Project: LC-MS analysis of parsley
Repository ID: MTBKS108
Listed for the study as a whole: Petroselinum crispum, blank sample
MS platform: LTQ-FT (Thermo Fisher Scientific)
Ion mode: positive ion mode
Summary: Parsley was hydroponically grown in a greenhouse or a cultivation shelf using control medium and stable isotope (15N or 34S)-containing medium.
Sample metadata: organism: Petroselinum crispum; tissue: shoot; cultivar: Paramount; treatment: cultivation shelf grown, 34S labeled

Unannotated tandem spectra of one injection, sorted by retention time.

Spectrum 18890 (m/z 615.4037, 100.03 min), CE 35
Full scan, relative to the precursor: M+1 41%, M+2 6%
mz,intensity
597.4244,100
598.5204,37
557.4161,21
429.3237,21
377.3224,7
261.2260,6
363.3528,6
221.0753,6
299.3166,6
311.2965,5
523.3890,5
558.5208,5
579.5414,5
389.3282,5
391.3373,5
285.2990,5
445.4990,5
497.5682,4
539.3015,4
430.2878,4
447.3786,4

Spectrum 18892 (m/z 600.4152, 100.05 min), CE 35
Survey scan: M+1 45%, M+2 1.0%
mz,intensity
581.4607,100
582.4579,75
557.3958,53
377.3215,48
363.3118,38
431.3646,37
563.5069,29
209.2203,27
585.6272,27
299.2438,26
223.1642,22
234.1464,22
233.0703,22
221.1621,21
362.4014,21
247.1920,20
539.5297,20
365.3878,20
507.2849,18
564.5558,17
219.1068,17
541.5850,17
567.5462,16
197.1645,16
417.3947,16
493.3414,15
508.3635,15
261.2673,14
275.3084,13
195.1799,12
329.2374,12
315.3235,12
237.1181,12
239.2417,12
499.5117,12
207.2437,11

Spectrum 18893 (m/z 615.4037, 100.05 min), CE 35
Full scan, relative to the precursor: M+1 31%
mz,intensity
597.5446,100
429.4130,22
557.4821,21
596.9332,16
261.2631,8
523.2499,7
221.0336,7
377.2825,6
299.2594,6
445.4590,6
247.1444,5
389.4312,5
311.2812,5
473.1852,4
363.3050,4
351.2833,4
497.5440,4

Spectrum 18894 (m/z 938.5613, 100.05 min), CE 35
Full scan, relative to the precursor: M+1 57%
mz,intensity
903.4171,100
739.4843,27
885.2485,15
575.4935,11
721.4256,9
471.5194,8
557.5052,7

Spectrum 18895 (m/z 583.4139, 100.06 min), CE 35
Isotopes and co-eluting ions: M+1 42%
mz,intensity
565.6274,100
491.4442,55
377.3299,51
490.3724,35
564.7294,35
351.3684,26
311.2025,21
363.2919,21
233.1671,15
221.1032,15
429.3841,14
349.2732,13
345.2783,12
317.3235,12
259.2000,11
275.2234,11
443.3749,11
375.3497,11
547.4509,10
167.1352,10
277.3255,10
261.3036,9
175.1032,9
211.0654,8
262.9706,8
289.1575,8
365.2180,7
223.2075,7
509.4996,7
331.3096,7
401.2691,7
170.9567,7
523.0939,7
249.1726,7
485.2565,7
387.3203,6

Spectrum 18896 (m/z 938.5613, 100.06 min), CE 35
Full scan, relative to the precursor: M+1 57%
mz,intensity
903.4506,100
739.4622,25
885.5521,13
902.8256,11
721.4941,9
471.3478,7
575.5569,7
557.5867,6
867.4871,4

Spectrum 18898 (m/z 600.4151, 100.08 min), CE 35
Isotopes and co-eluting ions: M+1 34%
mz,intensity
581.4833,100
582.4929,61
557.2751,51
363.3247,36
209.2220,26
234.0913,25
431.4260,25
585.5016,24
299.2766,24
223.1734,24
377.4365,21
195.0813,20
567.4089,19
417.3572,18
563.4576,18
365.2897,18
261.2918,17
219.1059,17
233.0884,16
539.6505,16
379.3868,16
197.0712,16
564.3894,14
211.1083,14
303.1819,13
541.6231,13
465.3002,13
275.2578,13
345.4001,13
311.2903,13
391.3654,12
182.9730,12
297.1674,12
321.3127,11
373.3761,11
281.1974,11

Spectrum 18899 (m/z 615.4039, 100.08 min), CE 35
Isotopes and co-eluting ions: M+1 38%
mz,intensity
597.4516,100
429.3787,21
557.4565,20
261.2737,6
389.4388,6
579.5431,5
447.3223,5
221.1138,4
285.1599,4

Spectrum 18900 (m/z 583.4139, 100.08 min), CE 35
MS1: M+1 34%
mz,intensity
565.4759,100
491.4647,53
377.2527,47
490.5191,45
564.5826,24
351.3177,22
233.1913,19
363.3254,19
443.3610,15
311.1517,14
375.2379,12
166.9917,12
547.6685,12
259.2382,10
209.0315,10
365.3604,9
389.3336,9
401.3947,9
221.1452,9
249.1974,8
335.3575,8
275.0974,8
379.3074,7
425.2480,7
273.1883,7
185.1809,7
478.3801,7
503.4656,7
285.2927,7
429.4223,6
211.0827,6
263.2186,6
525.4324,6
527.6367,6
195.0482,6
359.4224,6

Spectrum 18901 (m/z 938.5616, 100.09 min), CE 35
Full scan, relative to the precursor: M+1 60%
mz,intensity
903.3658,100
739.3781,33
885.4019,16
721.4584,13
471.3711,12
557.5487,11
575.5062,9
920.5000,7
453.5448,7
919.5494,5

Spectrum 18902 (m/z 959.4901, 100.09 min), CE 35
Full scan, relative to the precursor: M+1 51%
mz,intensity
795.5206,100
471.3269,19
527.2433,17
940.4929,5

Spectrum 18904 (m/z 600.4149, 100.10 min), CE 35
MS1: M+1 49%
mz,intensity
581.5003,100
582.4946,74
557.3935,54
363.3071,33
209.0993,32
507.4797,28
233.2008,26
431.3970,26
377.4014,26
417.4286,25
541.5493,24
234.1472,22
223.1870,22
564.5240,20
299.1566,20
221.2083,20
365.3247,19
585.5500,18
539.4597,18
285.1284,17
379.2314,16
351.3704,16
364.3705,15
465.3212,15
271.2587,15
315.2815,14
347.2676,14
197.1539,14
459.4020,13
195.1238,13
391.4305,13
219.0931,13
247.2435,13
383.3959,13
211.1161,13
563.5953,13

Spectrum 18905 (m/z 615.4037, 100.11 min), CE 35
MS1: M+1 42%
mz,intensity
597.4052,100
557.6108,17
429.2833,16
221.1815,6
389.3527,5
261.2664,5
377.3350,5
523.3912,5
497.4540,5
285.1943,4

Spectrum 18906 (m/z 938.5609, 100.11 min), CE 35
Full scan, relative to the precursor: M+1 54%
mz,intensity
903.6165,100
739.4414,33
885.4138,21
903.0046,17
471.5149,13
575.6100,10
557.5169,10
721.6553,9
703.7136,8
453.5159,8

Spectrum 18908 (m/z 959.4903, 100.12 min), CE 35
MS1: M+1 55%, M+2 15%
mz,intensity
795.5521,100
527.3635,16
471.2854,15
665.4542,5

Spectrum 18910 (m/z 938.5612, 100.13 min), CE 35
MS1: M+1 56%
mz,intensity
903.4580,100
739.4926,31
885.4752,17
575.6518,14
721.4166,12
471.4325,9
557.5563,8
902.7917,4
867.6196,4

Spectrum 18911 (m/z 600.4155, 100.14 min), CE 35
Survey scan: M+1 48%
mz,intensity
581.5118,100
582.4616,79
363.3442,47
557.3911,45
209.1333,42
233.2103,39
563.5422,36
377.4136,35
431.3467,33
362.3251,32
507.2665,31
299.3496,27
234.2008,27
383.3923,23
585.6035,23
263.1909,22
541.4902,22
379.4648,22
465.2847,22
311.2636,21
211.1612,21
539.3751,21
195.1221,21
219.1670,20
417.3602,20
221.1686,19
225.1611,19
281.3286,18
365.2830,18
223.1647,18
391.2227,18
285.2411,17
542.4942,17
378.4314,17
261.1461,17
197.1294,16

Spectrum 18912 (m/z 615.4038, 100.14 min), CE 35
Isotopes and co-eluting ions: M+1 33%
mz,intensity
597.3992,100
429.4138,20
557.4558,17
389.3333,6
377.2839,6
497.4521,5
311.2856,5
287.2213,5
447.3835,5
539.4263,4
247.2706,4

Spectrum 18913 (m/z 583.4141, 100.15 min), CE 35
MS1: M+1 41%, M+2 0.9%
mz,intensity
565.4734,100
491.4650,39
377.4124,34
490.3370,29
363.3900,24
351.2733,22
564.5419,17
375.3100,15
311.1293,14
233.2239,13
443.4789,12
259.1976,9
425.3076,9
167.1048,9
401.3094,8
376.7357,7
546.8267,7
509.3926,7
359.3167,7
345.2861,7
221.2256,7
261.2365,7
317.2716,7
391.2937,7
237.2480,7
478.4546,7
547.5901,6
275.1333,6
273.1486,6
223.2039,6
234.9896,6
289.1937,6
247.2601,6
245.1793,5
397.3264,5
209.2088,5

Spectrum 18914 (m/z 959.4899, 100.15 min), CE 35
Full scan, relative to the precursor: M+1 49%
mz,intensity
795.5585,100
527.2604,21
471.3289,12

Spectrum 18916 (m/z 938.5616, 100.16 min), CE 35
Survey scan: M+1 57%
mz,intensity
903.5865,100
739.6061,26
885.4323,17
902.9724,15
575.5356,15
721.5489,14
471.2678,13
557.5980,9
703.6223,7
453.4145,4
738.9252,4

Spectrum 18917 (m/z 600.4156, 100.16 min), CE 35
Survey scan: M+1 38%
mz,intensity
581.4667,100
582.5052,88
377.2203,55
557.3345,45
507.3406,36
234.2391,33
363.2668,33
223.1735,33
209.1573,32
221.2247,32
417.3733,28
219.0695,27
465.4307,26
563.4660,24
585.6053,23
431.3721,22
233.1931,21
197.0160,21
299.3241,21
379.3665,20
263.1874,20
541.5264,18
237.1835,16
273.2375,16
247.2121,15
261.2192,15
349.2467,15
567.4346,14
195.1068,14
301.2745,14
499.2393,13
378.3206,13
249.2762,13
375.2545,12
285.2714,12
265.2303,12

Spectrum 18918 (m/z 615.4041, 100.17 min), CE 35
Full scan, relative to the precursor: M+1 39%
mz,intensity
597.4074,100
557.4169,19
429.3363,17
523.5174,5
377.4022,5
389.3532,5
247.2470,5
261.2686,5
285.1761,5
598.3855,4
579.4214,4
299.2638,4

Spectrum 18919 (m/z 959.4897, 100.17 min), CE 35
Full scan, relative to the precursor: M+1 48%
mz,intensity
795.5304,100
471.1880,19
527.2849,13

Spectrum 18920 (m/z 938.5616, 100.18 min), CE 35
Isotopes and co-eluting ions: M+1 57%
mz,intensity
903.4292,100
739.6212,23
575.5439,11
721.4593,10
885.5928,10
471.4205,8
557.5827,7
739.0111,5
703.5620,4
453.3131,4

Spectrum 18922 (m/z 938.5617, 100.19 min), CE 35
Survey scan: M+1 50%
mz,intensity
903.5511,100
739.5389,32
575.5469,16
885.5497,13
721.5401,11
471.2580,9
557.5526,8
902.7995,5
703.6044,4

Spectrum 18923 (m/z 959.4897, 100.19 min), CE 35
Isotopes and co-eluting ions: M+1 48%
mz,intensity
795.6013,100
471.1303,15
527.2635,15

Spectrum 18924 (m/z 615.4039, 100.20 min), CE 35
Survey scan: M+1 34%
mz,intensity
597.4374,100
429.3510,20
557.5312,18
539.4258,5
391.1099,5
285.2793,5
523.4016,4
299.3009,4

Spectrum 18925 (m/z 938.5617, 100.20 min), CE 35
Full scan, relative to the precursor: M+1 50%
mz,intensity
903.4476,100
739.4568,30
885.4464,13
575.4880,11
721.4831,10
471.4585,10
557.5383,7
703.5029,4

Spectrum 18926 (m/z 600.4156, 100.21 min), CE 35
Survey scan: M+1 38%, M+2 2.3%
mz,intensity
581.5118,100
582.5104,63
557.3934,46
363.3414,38
507.3734,34
223.2079,32
234.1293,30
221.1623,29
431.4030,29
209.2132,26
377.3574,26
585.4486,24
563.5943,23
233.1592,22
541.3178,22
299.3222,20
391.3868,18
225.2475,17
197.1450,17
379.2745,17
247.2488,16
567.5127,15
465.2988,15
301.3095,15
281.2487,15
273.2058,14
219.1472,14
285.1413,14
335.3876,13
195.0225,13
275.2887,13
347.4177,13
277.3323,13
325.3889,12
249.2473,12
253.2946,12

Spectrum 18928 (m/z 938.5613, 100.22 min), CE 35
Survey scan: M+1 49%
mz,intensity
903.5233,100
739.6100,28
885.4744,17
575.6235,12
471.4493,11
721.4868,10
557.4547,7
738.9928,7
703.5378,5
867.5423,4

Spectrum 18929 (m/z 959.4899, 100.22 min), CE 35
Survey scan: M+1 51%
mz,intensity
795.5157,100
527.3032,20
471.3988,15

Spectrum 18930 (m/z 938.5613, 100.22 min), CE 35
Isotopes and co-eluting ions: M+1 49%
mz,intensity
903.4500,100
739.4492,30
885.5797,11
575.5164,11
721.5115,10
471.3915,9
557.5436,7
703.5353,4
453.4053,4

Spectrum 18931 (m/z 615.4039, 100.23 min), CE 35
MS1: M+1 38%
mz,intensity
597.4159,100
429.3921,21
557.5447,16
523.4036,8
221.1218,7
261.2657,6
363.3386,6
539.4576,5
447.3046,5
389.3962,5
287.2722,5
311.2749,5
299.2532,4
377.2410,4

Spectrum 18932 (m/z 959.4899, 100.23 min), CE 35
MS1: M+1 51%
mz,intensity
795.4661,100
796.5422,43
527.2878,27
471.3225,20

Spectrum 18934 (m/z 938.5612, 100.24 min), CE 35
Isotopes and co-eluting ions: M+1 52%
mz,intensity
903.4006,100
739.5591,27
885.4789,13
575.5610,13
721.4966,12
471.3893,11
557.4944,9
738.9527,5
453.4534,4

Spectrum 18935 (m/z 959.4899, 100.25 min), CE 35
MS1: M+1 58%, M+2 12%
mz,intensity
795.5854,100
527.3880,17
471.2922,14

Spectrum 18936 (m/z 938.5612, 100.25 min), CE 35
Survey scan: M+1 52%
mz,intensity
903.4681,100
739.4601,30
885.4434,13
575.5353,12
721.5131,11
471.4484,10
557.5643,7
703.5089,5
453.3752,4

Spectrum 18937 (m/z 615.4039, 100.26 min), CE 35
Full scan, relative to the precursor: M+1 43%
mz,intensity
597.5056,100
557.4263,32
596.8961,25
429.3396,21
261.2215,7
377.3437,6
523.4067,6
497.5045,6
415.3371,5
389.3766,4
447.3584,4
598.3409,4
445.4830,4

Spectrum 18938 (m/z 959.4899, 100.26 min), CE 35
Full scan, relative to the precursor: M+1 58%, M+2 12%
mz,intensity
795.5040,100
796.5756,36
527.3214,19
471.3133,13
528.3312,7
